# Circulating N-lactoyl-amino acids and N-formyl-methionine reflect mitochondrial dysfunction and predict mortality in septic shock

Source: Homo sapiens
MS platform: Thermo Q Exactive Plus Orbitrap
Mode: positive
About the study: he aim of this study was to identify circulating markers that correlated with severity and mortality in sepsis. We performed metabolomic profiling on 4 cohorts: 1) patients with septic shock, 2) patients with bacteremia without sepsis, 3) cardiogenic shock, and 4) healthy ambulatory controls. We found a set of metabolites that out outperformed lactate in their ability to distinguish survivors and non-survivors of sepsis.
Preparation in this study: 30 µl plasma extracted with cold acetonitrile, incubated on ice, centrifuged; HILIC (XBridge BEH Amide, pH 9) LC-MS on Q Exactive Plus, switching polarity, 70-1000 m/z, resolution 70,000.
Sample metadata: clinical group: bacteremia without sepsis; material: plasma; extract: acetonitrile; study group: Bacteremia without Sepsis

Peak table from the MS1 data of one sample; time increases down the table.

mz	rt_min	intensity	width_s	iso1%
159.092	4.08	9.3e5	7	-
132.081	4.08	3.2e5	7	-
409.187	4.08	2.1e5	5	35
130.065	4.08	2.0e5	8	-
136.022	4.08	1.8e5	129	-
431.169	4.08	1.4e5	6	-
467.152	4.08	9.8e4	6	-
143.073	4.08	8.6e4	5	-
338.149	4.08	8.5e4	5	-
206.117	4.08	6.1e4	7	-
115.054	4.08	5.7e4	8	-
346.197	4.08	4.7e4	5	-
88.022	4.08	3.9e4	17	-
146.060	4.10	5.9e5	9	10
144.081	4.10	3.7e5	8	-
281.031	4.10	2.6e5	5	-
202.107	4.10	2.6e5	7	-
126.012	4.10	2.1e5	5	-
260.047	4.10	1.5e5	5	-
85.028	4.10	1.3e5	5	-
206.095	4.10	1.2e5	7	-
174.112	4.10	9.4e4	9	-
494.080	4.10	9.0e4	7	-
170.060	4.10	8.6e4	6	-
156.102	4.10	8.2e4	8	-
128.107	4.10	7.6e4	37	-
241.105	4.10	6.2e4	7	-
135.081	4.10	6.0e4	37	-
151.087	4.10	5.0e4	5	-
528.198	4.10	4.8e4	13	-
160.076	4.10	3.8e4	7	-
149.060	4.12	1.2e6	6	10
131.049	4.12	1.2e6	6	-
114.066	4.12	1.1e6	15	-
91.054	4.12	8.1e5	5	-
107.049	4.12	6.9e5	6	9
167.084	4.12	5.3e5	6	-
190.086	4.12	3.0e5	8	-
436.122	4.12	2.3e5	7	23
121.078	4.12	2.1e5	6	-
207.113	4.12	1.9e5	6	-
164.074	4.12	1.8e5	7	-
77.038	4.12	1.8e5	6	-
172.097	4.12	1.5e5	6	-
270.095	4.12	1.1e5	5	-
758.568	4.12	9.7e4	9	-
74.024	4.12	9.5e4	6	-
479.127	4.12	9.4e4	6	-
79.054	4.12	9.0e4	6	-
224.089	4.12	8.5e4	7	-
148.076	4.12	7.6e4	8	-
102.046	4.12	7.1e4	7	-
236.030	4.12	6.4e4	6	-
133.097	4.12	6.1e4	6	-
477.213	4.12	6.0e4	13	-
308.172	4.12	5.7e4	6	-
279.159	4.12	5.6e4	18	-
810.598	4.12	5.0e4	16	-
93.021	4.12	4.7e4	35	-
170.092	4.12	4.7e4	15	-
94.065	4.14	8.1e5	11	-
253.056	4.14	8.1e5	8	10
247.048	4.14	5.5e5	6	-
136.076	4.14	5.0e5	8	9
192.105	4.14	3.5e5	6	-
397.111	4.14	3.1e5	7	21
319.069	4.14	2.9e5	3	-
175.079	4.14	2.4e5	6	-
198.062	4.14	2.1e5	5	-
226.024	4.14	1.7e5	8	-
163.086	4.14	1.3e5	6	-
275.124	4.14	1.3e5	6	-
440.117	4.14	1.3e5	6	-
204.042	4.14	1.1e5	7	-
162.113	4.14	1.1e5	8	-
176.128	4.14	9.4e4	9	-
220.044	4.14	8.7e4	5	-
174.055	4.14	8.5e4	6	-
264.126	4.14	8.3e4	6	-
455.069	4.14	7.9e4	8	-
121.065	4.14	7.5e4	7	-
269.030	4.14	6.6e4	7	-
147.076	4.14	6.3e4	12	-
584.171	4.14	6.2e4	5	-
147.113	4.14	5.8e4	7	-
291.031	4.14	5.8e4	9	-
116.082	4.14	5.5e4	37	-
105.070	4.14	5.2e4	9	-
358.113	4.14	5.1e4	8	-
113.071	4.14	4.7e4	34	-
85.028	4.16	3.6e5	6	-
261.094	4.16	3.0e5	9	12
234.167	4.16	2.6e5	7	-
120.045	4.16	1.8e5	6	-
339.166	4.16	1.7e5	5	-
302.196	4.16	1.5e5	6	-
646.416	4.16	1.5e5	7	-
236.171	4.16	1.2e5	7	-
330.166	4.16	1.2e5	5	-
173.081	4.16	1.1e5	6	-
228.027	4.16	1.1e5	5	-
166.117	4.16	1.0e5	7	-
151.025	4.16	9.5e4	6	-
593.333	4.16	9.1e4	6	-
166.055	4.16	8.9e4	7	-
117.114	4.16	8.5e4	19	-
513.299	4.16	8.0e4	6	-
651.371	4.16	7.7e4	7	-
200.139	4.16	6.9e4	12	-
501.198	4.16	6.9e4	14	-
110.071	4.16	6.4e4	35	-
629.389	4.16	5.8e4	5	-
288.108	4.16	4.5e4	8	-
155.070	4.16	4.2e4	23	-
333.078	4.16	4.0e4	8	-
296.149	4.18	8.3e5	7	16
268.009	4.18	2.2e5	9	-
138.013	4.18	1.8e5	12	-
257.155	4.18	1.7e5	6	-
74.071	4.18	1.1e5	7	-
270.006	4.18	9.1e4	9	-
311.014	4.18	8.6e4	7	-
214.144	4.18	6.5e4	13	-
122.081	4.20	9.9e5	11	-
203.053	4.20	4.8e5	11	-
154.050	4.20	2.2e5	5	-
268.090	4.20	1.8e5	6	-
135.003	4.20	1.5e5	12	-
256.118	4.20	1.3e5	6	-
124.039	4.20	1.1e5	35	-
203.139	4.20	1.1e5	6	-
168.066	4.20	8.0e4	7	-
173.092	4.20	6.9e4	7	-
130.097	4.20	5.9e4	14	-
325.967	4.20	5.6e4	6	-
101.035	4.20	4.2e4	32	-
131.082	4.20	4.0e4	27	-
304.212	4.20	3.8e4	7	-
220.064	4.22	6.8e5	5	8
130.050	4.22	3.8e5	9	-
242.046	4.22	2.5e5	7	-
390.121	4.22	1.7e5	5	-
223.021	4.22	1.6e5	6	-
326.146	4.22	1.5e5	7	-
182.093	4.22	1.5e5	5	-
226.082	4.22	1.5e5	6	-
402.233	4.22	1.2e5	4	-
363.126	4.22	1.2e5	6	-
304.161	4.22	1.0e5	5	-
287.160	4.22	8.7e4	11	-
86.093	4.22	7.8e4	5	-
97.040	4.22	7.2e4	38	-
444.223	4.22	6.5e4	6	-
266.985	4.22	5.3e4	5	-
260.075	4.22	4.7e4	5	-
664.368	4.22	4.5e4	6	-
88.039	4.22	4.4e4	7	-
171.074	4.22	4.3e4	6	-
454.186	4.24	3.8e5	5	28
160.097	4.24	3.1e5	6	-
468.202	4.24	2.8e5	6	25
234.024	4.24	2.1e5	6	-
188.092	4.24	1.8e5	6	-
235.019	4.24	1.5e5	5	-
183.074	4.24	1.2e5	6	-
358.207	4.24	1.1e5	4	-
408.179	4.24	1.1e5	6	-
351.158	4.24	8.6e4	8	-
236.022	4.24	7.2e4	5	-
161.092	4.24	6.9e4	4	-
760.583	4.24	5.9e4	20	-
395.195	4.24	5.7e4	18	-
159.076	4.24	5.6e4	11	-
266.106	4.24	5.0e4	7	-
210.074	4.24	5.0e4	15	-
128.046	4.24	4.1e4	18	-
258.069	4.24	4.1e4	5	-
782.567	4.24	3.9e4	17	-
146.118	4.26	7.6e5	10	7
329.142	4.26	2.1e5	5	-
337.142	4.26	1.9e5	7	-
194.103	4.26	1.2e5	7	-
216.084	4.26	8.8e4	10	-
97.076	4.26	8.7e4	16	-
291.983	4.26	7.8e4	5	-
192.040	4.26	6.5e4	6	-
190.107	4.26	6.3e4	18	-
248.043	4.26	5.8e4	6	-
143.082	4.26	5.7e4	35	-
123.084	4.26	5.3e4	32	-
495.237	4.26	4.8e4	5	-
75.031	4.26	4.0e4	6	-
273.048	4.28	4.5e5	7	10
366.187	4.28	8.4e4	5	-
314.181	4.28	7.2e4	5	-
184.064	4.28	5.8e4	5	-
257.074	4.30	1.2e6	7	9
176.029	4.30	6.9e5	6	-
132.066	4.30	2.2e5	7	-
217.068	4.30	2.1e5	11	-
